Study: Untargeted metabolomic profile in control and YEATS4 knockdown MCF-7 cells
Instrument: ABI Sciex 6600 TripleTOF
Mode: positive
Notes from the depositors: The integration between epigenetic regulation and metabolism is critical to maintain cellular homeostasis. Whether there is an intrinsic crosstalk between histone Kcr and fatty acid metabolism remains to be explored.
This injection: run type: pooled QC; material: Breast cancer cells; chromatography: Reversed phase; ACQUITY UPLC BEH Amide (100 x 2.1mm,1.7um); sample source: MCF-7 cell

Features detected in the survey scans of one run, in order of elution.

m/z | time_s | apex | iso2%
520.940 | 337 | 1.2e4 | -
504.910 | 337 | 1.2e4 | -
438.933 | 337 | 1.1e4 | -
376.957 | 337 | 9.8e3 | -
646.940 | 337 | 8.8e3 | -
344.998 | 337 | 5.9e3 | -
680.904 | 337 | 5.3e3 | -
856.900 | 337 | 5.2e3 | -
564.932 | 337 | 5.0e3 | -
834.918 | 337 | 4.7e3 | -
774.890 | 337 | 4.7e3 | -
692.884 | 337 | 4.6e3 | -
482.924 | 337 | 4.5e3 | -
219.079 | 337 | 4.2e3 | -
542.951 | 337 | 4.0e3 | -
329.050 | 337 | 4.0e3 | -
624.956 | 337 | 4.0e3 | -
639.902 | 337 | 3.9e3 | -
463.907 | 337 | 3.7e3 | -
788.971 | 337 | 3.5e3 | -
894.938 | 337 | 3.2e3 | -
455.999 | 337 | 3.2e3 | -
210.963 | 338 | 1.1e4 | -
173.035 | 338 | 1.1e4 | -
356.926 | 338 | 9.1e3 | -
422.900 | 338 | 8.1e3 | -
446.864 | 338 | 6.6e3 | -
460.942 | 338 | 6.0e3 | -
400.918 | 338 | 6.0e3 | -
262.991 | 338 | 5.6e3 | -
84.966 | 338 | 4.1e3 | -
402.897 | 338 | 4.0e3 | -
730.927 | 338 | 3.6e3 | -
484.902 | 338 | 2.8e3 | -
279.986 | 338 | 2.6e3 | -
302.986 | 338 | 2.6e3 | -
464.898 | 338 | 2.2e3 | -
389.988 | 339 | 1.4e4 | -
343.060 | 339 | 1.1e4 | -
471.997 | 339 | 9.2e3 | -
168.951 | 339 | 8.8e3 | -
413.951 | 339 | 8.5e3 | -
318.912 | 339 | 8.1e3 | -
495.958 | 339 | 8.0e3 | -
202.014 | 339 | 6.6e3 | -
429.984 | 339 | 6.4e3 | -
340.895 | 339 | 5.6e3 | -
577.966 | 339 | 4.9e3 | -
291.987 | 339 | 4.0e3 | -
511.989 | 339 | 4.0e3 | -
473.976 | 339 | 3.3e3 | -
519.919 | 339 | 3.2e3 | -
535.952 | 339 | 3.0e3 | -
617.960 | 339 | 2.6e3 | -
296.929 | 339 | 2.2e3 | -
252.938 | 339 | 2.0e3 | -
637.006 | 339 | 1.8e3 | -
406.021 | 339 | 1.8e3 | -
327.064 | 339 | 1.6e3 | -
331.945 | 339 | 1.5e4 | -
347.977 | 339 | 1.2e4 | -
257.019 | 339 | 1.1e4 | -
322.995 | 339 | 9.6e3 | -
405.002 | 339 | 7.6e3 | -
225.975 | 339 | 7.3e3 | -
261.054 | 339 | 6.6e3 | -
362.987 | 339 | 6.2e3 | -
160.001 | 339 | 5.7e3 | -
283.035 | 339 | 4.8e3 | -
371.939 | 339 | 4.6e3 | -
141.990 | 339 | 4.5e3 | -
305.081 | 339 | 4.5e3 | -
437.913 | 339 | 4.2e3 | -
453.945 | 339 | 4.1e3 | -
444.995 | 339 | 3.8e3 | -
367.020 | 339 | 3.5e3 | -
449.030 | 339 | 3.3e3 | -
688.281 | 339 | 2.9e3 | -
339.026 | 339 | 2.7e3 | -
468.957 | 339 | 2.6e3 | -
365.041 | 339 | 2.2e3 | -
389.004 | 339 | 2.2e3 | -
512.946 | 339 | 1.9e3 | -
151.052 | 339 | 1.9e3 | -
531.039 | 339 | 1.8e3 | -
334.123 | 339 | 1.6e3 | -
76.041 | 340 | 6.4e3 | -
678.323 | 340 | 6.0e3 | -
650.759 | 340 | 5.9e3 | -
197.096 | 340 | 5.4e3 | -
81.047 | 340 | 4.5e3 | -
692.753 | 340 | 3.5e3 | -
117.069 | 340 | 2.8e3 | -
103.042 | 340 | 2.8e3 | -
617.788 | 340 | 2.5e3 | -
139.102 | 340 | 2.1e3 | -
681.764 | 340 | 1.7e3 | -
656.341 | 341 | 9.2e3 | 10
339.142 | 341 | 4.0e3 | -
406.148 | 341 | 3.2e3 | -
